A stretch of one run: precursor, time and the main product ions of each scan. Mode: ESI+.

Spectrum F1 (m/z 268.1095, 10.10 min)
MZ	rel_int
110.0668	5
117.9982	14
119.0350	14
119.0741	7
124.9510	6
133.9742	5
136.0621	100
137.0680	10
138.0670	5
147.0010	6
188.9714	5
214.9019	5
214.9632	5
234.9907	5
253.9133	6

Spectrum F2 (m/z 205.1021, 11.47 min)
MZ	rel_int
115.0561	19
116.0630	6
117.0645	8
118.0666	100
119.0589	8
120.0677	7
130.0665	8
132.0768	18
133.0942	10
136.0744	8
142.0636	8
143.0727	7
143.0931	7
144.0803	16
146.0607	15
155.0607	10
170.0617	6

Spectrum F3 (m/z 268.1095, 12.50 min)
MZ	rel_int
97.9902	6
112.0805	7
119.0324	11
133.9786	7
135.0001	6
136.0615	100
137.0643	11
138.0692	7
143.0358	5
206.0806	5
241.1754	5

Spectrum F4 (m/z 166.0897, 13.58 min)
MZ	rel_int
59.0688	7
91.0562	8
93.0701	5
102.0454	5
103.0543	100
103.0906	6
104.0582	15
108.0526	5
120.0810	92
121.0841	14

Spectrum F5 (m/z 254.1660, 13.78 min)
MZ	rel_int
91.0561	5
97.0788	7
98.0608	22
109.1030	6
110.0709	6
110.9739	6
115.9629	5
122.0994	9
125.0707	46
126.0736	7
127.0825	5
135.0315	5
152.0577	7
154.0768	8
157.9220	5
166.1345	7
167.1186	36
168.1224	24
178.9348	6
194.1322	10
195.1134	100
196.1151	14

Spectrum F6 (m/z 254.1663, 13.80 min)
MZ	rel_int
62.9683	8
96.0502	7
98.0604	27
99.9871	13
109.0512	7
110.0698	7
120.0822	12
121.0501	8
125.0694	46
126.0691	11
131.0763	7
134.9794	9
136.0742	11
150.0907	7
152.0582	7
153.0355	7
154.9453	7
167.1186	53
194.1317	14
195.1128	100
196.1165	23
233.9555	7

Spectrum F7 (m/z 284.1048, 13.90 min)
MZ	rel_int
86.0976	4
95.0600	5
98.0619	4
105.0744	4
110.0378	9
117.0776	4
120.0828	4
123.0456	4
134.0431	9
135.0293	21
136.0623	9
146.9624	5
152.0571	100
153.0374	18
153.0565	11
166.0907	4
168.0955	5
181.1305	4
200.0823	5
214.9689	5
223.0992	4
244.1179	4

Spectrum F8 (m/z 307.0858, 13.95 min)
MZ	rel_int
97.0287	11
119.0348	5
135.0308	12
136.0625	66
152.0573	100
153.0582	10
250.0941	5

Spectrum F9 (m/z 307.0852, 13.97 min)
MZ	rel_int
97.0285	10
110.0344	6
135.0305	11
136.0630	52
137.0663	8
152.0576	100
157.1338	4
213.0156	4
250.0997	5

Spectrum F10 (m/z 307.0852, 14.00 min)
MZ	rel_int
97.0287	10
99.0966	5
102.0575	5
119.0322	9
120.0794	9
135.0319	26
136.0619	86
137.0637	19
147.1097	5
152.0585	100
153.0629	11
164.9961	5
166.0847	5
189.0865	7
191.1014	5
205.0833	5
207.1129	5
224.0421	5
243.0199	6
250.0976	7
271.0982	5
305.1627	5

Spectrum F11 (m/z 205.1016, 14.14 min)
MZ	rel_int
110.0733	5
115.0545	33
116.0529	10
117.0580	39
118.0651	100
119.0675	16
128.0514	7
130.0650	18
131.0715	6
132.0822	19
133.0855	8
140.0491	5
142.0670	23
143.0739	38
144.0807	33
145.0844	5
146.0610	37
147.0623	5
155.0585	6
159.0902	10
160.0797	5
170.0587	5

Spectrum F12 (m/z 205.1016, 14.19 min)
MZ	rel_int
91.0558	4
115.0542	39
117.0595	25
118.0654	100
119.0681	20
127.0497	5
130.0663	26
131.0700	11
132.0808	15
142.0651	20
143.0729	42
144.0792	23
146.0609	42
147.0647	9
155.0625	8
159.0907	4
170.0633	4

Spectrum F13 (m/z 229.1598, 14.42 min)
MZ	rel_int
98.0581	5
98.0739	6
100.9359	6
107.0609	5
110.0732	5
111.0579	6
111.9565	5
114.0894	11
116.0706	100
117.0736	10
120.0808	9
121.0765	7
131.0378	6
144.1010	6
164.0880	6
164.1059	5
165.0676	5
170.0658	6
178.0903	5
182.0927	6
184.0998	6
227.1149	7

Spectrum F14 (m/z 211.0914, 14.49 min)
MZ	rel_int
103.0602	6
111.0871	6
115.0640	9
117.0496	6
124.0457	8
130.0970	7
139.0851	8
145.9733	7
149.1154	7
162.9462	6
166.0517	8
167.0782	6
168.0685	100
169.0724	30
169.1049	7
170.0500	7
183.0909	75
184.0938	14
196.0633	38
197.0706	9
197.0982	6
207.0380	6

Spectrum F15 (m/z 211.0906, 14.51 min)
MZ	rel_int
121.0261	4
123.0932	4
125.0466	4
143.0621	5
148.9991	4
149.1083	5
168.0684	100
168.0961	4
169.0723	9
181.0731	6
181.9799	4
182.0868	7
183.0917	43
184.0897	5
185.1101	4
192.0686	7
193.0771	6
196.0625	31
197.0673	6
211.0873	35

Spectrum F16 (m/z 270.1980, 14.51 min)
MZ	rel_int
98.0601	74
104.0549	9
110.0651	16
112.0764	9
112.0933	9
113.0680	9
113.1064	19
115.0535	14
120.0820	18
121.1005	9
129.1049	12
132.0800	12
138.1303	19
139.0806	9
141.1031	35
142.0753	10
144.0796	16
166.1231	14
183.1482	100
184.1517	23
193.1324	14
211.1457	64

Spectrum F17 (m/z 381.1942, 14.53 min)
MZ	rel_int
96.0444	10
111.0746	10
114.0915	100
116.0699	42
120.0776	15
128.1058	16
136.0720	10
138.0740	12
139.0993	11
150.0906	15
156.0744	26
156.1058	10
173.1295	17
179.1185	13
198.1173	11
212.1302	13
216.1226	12
237.1238	10
245.0945	11
253.0997	10
261.1419	15
297.1450	27

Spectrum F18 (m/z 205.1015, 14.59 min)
MZ	rel_int
91.0538	5
103.0522	5
115.0543	42
116.0553	5
117.0592	26
118.0650	100
119.0681	18
128.0487	5
130.0664	24
131.0716	6
132.0815	16
133.0852	4
140.0501	7
142.0652	32
143.0730	59
144.0804	32
146.0603	31
147.0636	6
155.0592	5
159.0926	15
160.0770	5
170.0598	11

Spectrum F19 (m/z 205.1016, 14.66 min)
MZ	rel_int
91.0557	9
115.0542	51
116.0572	10
117.0608	17
118.0649	100
119.0679	18
121.0673	6
127.0599	12
128.0479	9
130.0650	27
131.0752	6
132.0806	19
133.0722	7
142.0649	25
143.0733	39
144.0801	23
146.0602	32
147.0616	11
158.0823	16
159.0924	10
162.9053	5
170.0596	11

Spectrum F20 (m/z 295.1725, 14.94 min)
MZ	rel_int
96.9565	7
107.0463	8
112.0889	7
116.9679	8
117.9613	15
122.9894	7
123.0451	7
124.0745	7
129.1032	8
131.0535	10
136.0616	100
145.0359	7
146.0238	7
150.0882	7
164.0699	7
164.0932	27
166.0650	7
169.0610	8
183.0004	7
209.1145	7
229.0965	7
270.1947	8

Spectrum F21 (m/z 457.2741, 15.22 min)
MZ	rel_int
98.0283	9
145.0641	10
155.0812	8
166.0818	9
171.1094	8
182.0801	10
185.1651	10
186.1635	8
192.1119	8
193.0794	9
221.1372	8
229.1490	14
230.0754	8
231.1201	8
232.1562	9
245.1120	100
246.1180	24
261.1367	8
263.0648	8
311.6939	8
358.0957	8
364.0691	8

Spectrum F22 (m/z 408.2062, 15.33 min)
MZ	rel_int
96.0445	17
110.0258	18
124.0356	13
126.0543	18
127.0388	16
129.0672	24
132.1018	14
141.1024	28
155.1172	29
166.0881	100
169.0964	16
172.0593	16
183.1148	43
187.1082	47
197.1299	16
200.1406	19
212.0925	80
212.1289	15
213.0963	15
214.0702	13
216.0841	16
229.1189	76

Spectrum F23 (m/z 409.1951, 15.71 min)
MZ	rel_int
129.1016	5
136.0773	4
144.0823	5
146.0615	37
147.0639	8
159.0918	15
183.1133	5
188.0714	100
189.0734	12
201.1259	4
205.0959	20
297.1386	4

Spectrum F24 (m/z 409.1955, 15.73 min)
MZ	rel_int
115.0854	4
118.0622	7
120.0829	8
125.0399	5
132.0818	11
140.0742	5
141.0997	11
146.0613	18
164.1083	4
165.1069	5
171.0759	4
180.9379	6
188.0709	100
189.0734	13
205.0975	15
206.0980	5
213.1072	5
220.1187	4
229.1238	6
231.1357	5
243.1201	5
250.1255	5

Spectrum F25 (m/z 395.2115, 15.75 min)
MZ	rel_int
100.1071	6
116.0694	15
120.0692	12
128.1070	100
129.1107	13
135.0736	7
157.1034	9
162.0820	7
164.1070	9
167.0530	7
171.1121	7
179.0811	7
190.1319	7
212.1340	7
213.1042	6
225.0964	7
225.1202	7
230.1388	32
233.1473	9
275.1537	12
281.0679	7
393.2056	7

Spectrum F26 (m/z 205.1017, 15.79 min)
MZ	rel_int
91.0536	4
115.0539	34
116.0579	4
117.0592	18
118.0647	100
119.0682	21
120.0718	7
127.0559	5
130.0653	30
131.0693	6
132.0807	39
133.0829	7
141.8421	5
142.0646	23
143.0728	49
144.0794	22
146.0599	26
155.0599	9
159.0889	9
160.0968	6
170.0595	11
171.0604	4

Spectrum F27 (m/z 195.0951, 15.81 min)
MZ	rel_int
88.9349	9
90.0287	8
93.0566	8
105.0682	8
109.9582	8
116.9678	14
117.0444	8
118.0737	8
124.0389	9
131.0170	9
135.9443	8
152.0579	12
167.0752	9
169.0595	5
178.0675	7
193.0767	9
195.0922	100

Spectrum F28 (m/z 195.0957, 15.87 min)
MZ	rel_int
88.9418	7
93.0594	6
94.0614	6
108.0652	7
116.9690	5
117.0456	10
117.0606	7
123.0448	7
140.0508	7
168.0881	6
170.0633	8
177.0583	6
178.0673	17
179.0683	12
195.0926	100

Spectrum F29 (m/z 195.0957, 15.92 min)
MZ	rel_int
74.0295	7
91.0600	8
106.0653	5
107.0855	6
128.0504	7
151.0546	6
152.0458	5
153.0601	7
167.0777	8
168.0806	6
178.0645	7
179.0705	8
186.9323	6
193.0776	5
195.0918	100

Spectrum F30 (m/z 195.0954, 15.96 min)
MZ	rel_int
91.0429	4
96.0444	6
129.0400	4
138.9820	5
141.9489	5
149.1156	5
150.0786	4
151.0538	8
152.0532	5
167.0699	8
169.0687	4
178.0680	12
179.0633	4
180.0831	6
195.0925	100

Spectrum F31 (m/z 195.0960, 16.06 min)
MZ	rel_int
91.0430	3
105.0358	4
106.0654	3
117.0442	5
118.0511	2
141.0525	3
150.0957	3
151.0550	6
167.0717	2
168.0685	3
169.0717	2
177.0598	6
178.0655	13
179.0646	3
193.0688	3
195.0922	100

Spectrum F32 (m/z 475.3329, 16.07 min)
MZ	rel_int
109.0305	6
109.0845	5
126.0938	8
127.1274	5
132.1028	6
141.0633	5
143.1573	5
166.0935	6
187.1070	7
197.1248	8
213.0928	6
217.0781	7
223.0727	15
229.1190	7
239.0414	6
245.0728	7
249.1594	100
250.1631	23
251.1604	5
261.1543	6
273.1447	6
326.1708	6

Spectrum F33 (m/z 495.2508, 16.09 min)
MZ	rel_int
114.0921	36
116.0710	9
129.1017	9
133.0622	6
136.0776	10
187.1024	10
206.0325	7
212.1015	7
213.1278	6
213.1587	14
216.1221	13
217.0821	8
258.1482	8
259.1162	100
260.1216	16
261.1212	7
263.1495	7
269.1015	6
297.1844	7
301.1259	6
400.1684	7
410.1873	7

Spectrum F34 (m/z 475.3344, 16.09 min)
MZ	rel_int
118.0868	5
129.1038	5
136.0791	11
143.1169	12
153.0677	6
185.1670	5
190.0692	5
197.1256	5
199.1781	5
209.1667	5
211.1094	5
212.1275	6
213.0817	9
217.1114	5
227.1719	6
230.0761	6
237.0712	5
243.1436	8
249.0044	5
249.1578	100
250.1631	6
428.2649	6

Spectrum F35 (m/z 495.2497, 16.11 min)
MZ	rel_int
114.0957	6
125.0798	6
129.1016	15
141.1004	9
151.0984	6
152.0163	6
159.0734	8
199.1423	6
199.1917	6
209.0915	7
213.1589	17
216.1235	14
217.1051	6
233.1135	11
241.1499	10
242.0903	6
259.1152	100
260.1203	12
275.1228	8
379.1901	7
391.1069	6
399.1897	6

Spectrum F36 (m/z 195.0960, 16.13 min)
MZ	rel_int
92.0511	3
96.0794	3
96.9389	3
98.9709	4
107.0484	3
110.9760	3
111.9206	3
114.0892	3
119.0576	3
122.0628	3
135.0571	3
137.1130	3
139.9988	3
151.0547	4
152.0531	3
168.0772	3
170.0682	3
177.0593	5
178.0631	13
179.0646	7
185.0747	3
195.0927	100

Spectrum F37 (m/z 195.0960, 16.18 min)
MZ	rel_int
88.9376	26
94.9424	21
105.0313	27
117.0437	30
118.0523	32
119.0610	23
120.9600	23
129.0432	21
135.0537	18
136.0971	18
151.0543	36
152.0515	20
154.0729	23
157.8641	22
167.0723	30
168.0778	29
169.0773	22
176.1076	19
177.0627	28
178.0623	100
179.0604	16

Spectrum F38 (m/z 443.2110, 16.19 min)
MZ	rel_int
114.0912	100
120.0786	10
127.0373	12
129.0695	30
130.0898	10
136.0770	15
143.0307	10
155.0818	14
166.0885	18
169.0993	14
178.0873	11
182.0785	14
183.0968	10
185.0577	12
212.1005	11
216.1268	34
217.0982	14
234.1275	17
247.1462	11
249.1561	20
263.1014	10
300.1514	11

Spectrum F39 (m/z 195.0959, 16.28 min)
MZ	rel_int
78.9943	3
99.0925	5
109.9917	4
112.0743	4
117.0461	4
118.0533	7
134.0570	4
151.0557	3
162.0768	4
167.0729	3
169.0647	6
170.0527	3
178.0643	7
179.0652	4
180.0697	3
195.0928	100

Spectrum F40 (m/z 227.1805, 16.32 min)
MZ	rel_int
62.9210	6
98.0482	7
98.1013	7
98.9639	9
100.1130	100
101.1145	7
110.0960	7
112.0448	8
112.0785	8
113.0377	12
118.0694	7
118.9689	9
126.0982	7
135.0927	7
137.1115	7
138.1091	6
143.0621	6
155.9691	7
164.9116	6
165.0776	6
182.0845	6
183.0922	12

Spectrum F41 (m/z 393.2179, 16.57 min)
MZ	rel_int
116.0727	58
125.9662	55
136.0253	61
136.0739	100
147.1237	61
155.0836	92
171.0781	61
183.1439	55
184.1451	63
197.1272	100
214.1035	58
223.0929	63
231.1170	97
236.1499	71
243.0717	68
252.1069	61
274.1273	100
280.0851	58
288.0980	61
295.1810	58
306.1443	58
316.1078	66

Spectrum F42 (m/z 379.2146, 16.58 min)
MZ	rel_int
114.0533	11
114.0921	100
115.0556	7
115.0959	9
138.0920	6
150.0925	22
152.0803	6
164.0422	6
167.0944	7
169.1414	9
173.0922	6
180.1024	12
181.1054	6
183.1110	6
185.0939	9
198.1148	15
200.1276	6
202.1026	8
213.1537	10
216.1242	25
249.1620	7
260.1743	6

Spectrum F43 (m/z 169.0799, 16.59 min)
MZ	rel_int
93.0421	7
107.0588	9
108.0685	6
114.8701	8
115.0543	100
116.0525	20
121.0776	19
123.0859	8
134.9380	8
141.0620	8
142.0698	28
143.0697	8
153.0012	8
153.0258	7
167.0644	14

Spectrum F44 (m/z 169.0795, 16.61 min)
MZ	rel_int
59.8969	6
95.0628	7
103.0522	5
107.0596	10
108.0639	6
109.9646	6
114.0468	7
115.0542	81
116.0522	5
121.0780	18
122.0841	10
128.0527	6
134.0224	5
141.0584	11
142.0674	24
149.0669	5
153.0133	8
167.0608	6
169.0765	100

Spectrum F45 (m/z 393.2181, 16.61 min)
MZ	rel_int
115.0875	41
116.0944	41
120.0802	100
128.1089	49
143.1167	51
149.0281	43
155.0888	43
158.0945	43
169.0740	73
190.0744	45
201.0257	47
201.1262	57
212.0809	43
227.0457	43
227.1206	43
252.1389	49
260.1516	51
270.1175	53
270.1458	47
279.0782	47
309.1126	51
327.2415	47

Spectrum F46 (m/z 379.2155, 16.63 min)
MZ	rel_int
96.0805	7
110.0583	4
114.0916	100
115.0950	11
118.0871	9
127.0353	4
150.0923	8
155.0862	4
156.0684	8
160.0938	5
171.1495	5
180.1025	5
198.1129	9
201.1221	5
216.1231	21
217.1537	5
247.1186	4
259.1631	6
295.1665	17
325.1656	5

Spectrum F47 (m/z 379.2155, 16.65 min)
MZ	rel_int
114.0918	100
115.0946	8
118.0891	6
120.0813	5
127.0418	5
150.0910	9
166.0849	6
169.1005	4
180.1052	12
198.1131	17
213.1581	7
216.1229	29
217.1531	6
249.1704	4
259.1643	9
295.1637	9
296.1716	5

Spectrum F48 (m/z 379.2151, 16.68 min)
MZ	rel_int
114.0917	100
115.0924	5
118.0874	8
120.0806	7
136.0799	4
150.0916	17
160.0981	8
180.1013	8
198.1148	10
200.0720	6
216.1228	20
217.1587	8
244.1187	5
249.1596	5
259.1634	5
295.1656	6

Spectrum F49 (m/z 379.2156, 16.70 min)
MZ	rel_int
98.0975	5
102.0557	5
114.0920	100
115.0969	11
116.0688	6
118.0874	6
120.0807	8
126.0961	8
129.1015	5
150.0879	10
160.1000	10
167.0935	6
170.0607	5
180.1014	10
198.1122	7
199.1117	8
213.1602	6
216.1248	22
217.1276	5
217.1571	6
235.1090	6
295.1683	8

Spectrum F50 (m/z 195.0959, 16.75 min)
MZ	rel_int
92.0513	1
98.0620	3
117.0453	4
118.0525	3
124.1143	2
125.0644	1
126.0402	1
138.0554	1
139.0548	1
150.0486	1
151.0555	4
152.0043	1
153.0668	2
154.0721	4
167.0764	3
169.0665	1
177.0600	3
178.0646	11
179.0725	3
180.0732	1
193.0787	2
195.0927	100

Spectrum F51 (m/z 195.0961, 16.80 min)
MZ	rel_int
92.0532	1
93.0562	2
98.0611	1
109.0780	1
117.0459	1
118.0518	2
124.1150	2
135.0539	1
150.0542	1
151.0552	2
152.0458	1
153.0690	1
154.0724	4
167.0708	4
168.0782	1
170.0755	1
177.0561	2
178.0663	12
179.0639	2
180.0760	1
193.0812	1
195.0923	100

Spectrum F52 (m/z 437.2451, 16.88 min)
MZ	rel_int
115.0513	38
117.0541	52
120.0813	76
129.1049	100
136.0780	40
141.1092	43
186.0939	38
188.0713	40
195.1436	38
196.1003	38
197.1355	35
221.1643	36
229.1545	41
245.0386	41
263.1331	35
283.1221	41
326.2103	97
327.0979	43
327.1662	40
354.2015	38
378.1034	38
386.1685	38

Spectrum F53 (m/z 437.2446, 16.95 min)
MZ	rel_int
97.0288	64
98.0618	58
103.0601	78
110.0716	69
130.0900	61
150.0491	61
155.1331	69
165.0543	69
166.0865	67
170.0537	61
187.1224	69
200.1552	64
215.1106	67
229.1599	83
247.1309	100
253.1751	64
253.9952	61
308.1341	61
335.0527	69
354.1109	69
366.2310	64
378.1567	67

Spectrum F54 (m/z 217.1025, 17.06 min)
MZ	rel_int
91.0584	8
103.0540	6
104.0477	7
115.0554	6
116.0494	6
117.0578	11
118.0667	7
128.0619	12
130.0651	15
136.1021	8
140.9155	6
143.0747	32
144.0817	100
145.0666	12
145.0862	21
146.0649	6
155.0623	8
197.0715	4

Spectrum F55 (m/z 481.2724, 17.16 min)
MZ	rel_int
110.0730	56
114.0956	66
120.0633	59
123.1152	59
129.1048	49
130.0494	100
130.0664	54
166.0831	59
179.0918	49
179.1131	51
181.1707	54
208.0694	56
209.1405	54
211.1648	78
212.0896	73
217.0994	49
233.1715	54
236.1472	59
238.1191	66
243.0815	49
285.0982	100
316.1049	51

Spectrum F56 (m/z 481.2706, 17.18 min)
MZ	rel_int
110.0710	100
112.0764	56
130.0670	51
132.0479	59
143.1144	59
166.0806	51
177.0303	59
177.1044	59
185.1641	56
188.0717	51
210.1252	51
227.1207	56
227.1821	56
239.1113	51
244.0560	51
247.0846	63
262.1535	59
268.1399	63
269.1241	51
284.1062	54
320.1266	59
446.2080	68

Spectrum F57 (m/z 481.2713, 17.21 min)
MZ	rel_int
114.0912	76
120.0791	100
130.0849	57
133.0827	55
140.0718	52
142.1077	50
159.0911	86
168.1034	52
175.1202	52
185.0532	55
197.1654	57
204.9180	52
214.0750	60
217.1200	55
263.1396	100
285.0933	67
286.0773	55
301.1290	55
331.1668	55
359.1620	81
414.1821	55
466.1111	52

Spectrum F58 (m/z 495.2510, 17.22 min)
MZ	rel_int
134.0985	7
145.0596	9
151.0790	6
166.0857	10
171.0733	6
185.1587	7
212.1331	7
213.0609	6
235.1462	7
243.0723	6
259.1146	100
260.1189	10
263.1798	9
268.0748	6
281.1316	7
287.1275	6
291.1203	7
339.2154	7
368.8544	15
413.1953	6
457.2164	8
492.3337	6

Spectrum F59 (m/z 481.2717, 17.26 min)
MZ	rel_int
112.0868	32
114.0934	34
148.0596	35
156.0758	37
158.9709	49
165.0608	35
166.0881	32
185.1315	46
188.0726	100
198.1183	32
204.1243	34
209.0742	45
226.1237	45
234.0708	34
239.1079	34
243.0813	48
247.1115	46
247.1405	34
282.0855	35
282.1724	49
284.1062	32
302.1110	40

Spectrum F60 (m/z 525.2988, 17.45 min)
MZ	rel_int
112.0744	32
114.0957	36
130.0686	41
133.0630	73
136.0783	47
152.0558	31
203.1146	31
210.1599	39
227.1328	31
228.1799	49
229.1179	32
229.1556	47
230.0338	36
242.0814	34
244.1679	49
269.1536	34
283.1423	100
286.0303	35
426.2180	34
428.2112	35
475.2910	38
523.2344	41

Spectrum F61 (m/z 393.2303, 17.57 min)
MZ	rel_int
96.0503	6
99.0589	6
102.0697	6
110.1003	6
112.0386	6
112.0752	13
113.0680	6
120.0800	9
128.1078	100
129.1093	11
132.1166	6
160.0978	14
164.1087	10
178.0902	6
185.1636	6
188.0597	6
198.0935	6
225.1087	6
230.1381	24
236.1139	8
273.1841	7
309.1762	12

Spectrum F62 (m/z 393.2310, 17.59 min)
MZ	rel_int
99.0431	5
118.0846	6
127.1207	4
128.1075	100
129.1120	22
148.1073	5
160.0994	6
164.1072	10
182.0846	4
212.1248	7
213.1567	5
217.1274	5
227.1775	6
230.1399	18
231.1423	10
231.1638	7
237.1324	5
273.1751	6
274.1922	5
291.1849	5
309.1833	8
339.1936	5

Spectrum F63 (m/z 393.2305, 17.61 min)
MZ	rel_int
98.0954	5
120.0820	10
128.1074	100
129.1119	16
156.0635	5
164.1062	10
171.1148	8
177.0990	5
182.1193	6
185.0680	5
187.1145	5
196.1347	5
215.0842	5
227.1717	6
229.1327	5
230.1390	19
231.1726	7
244.1210	5
248.1482	7
273.1793	7
309.1851	13
310.1806	5

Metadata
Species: Pseudomonas aeruginosa
MS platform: maXis
Preparation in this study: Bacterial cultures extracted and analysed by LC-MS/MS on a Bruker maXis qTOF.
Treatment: pyocyanin
Genotype: phzF2 transposon insertion mutant
Strain: PAO1 phzF2 transposon mutant
Project: Paeruginosa PAO1 - PhzF2 metabolomics
MassIVE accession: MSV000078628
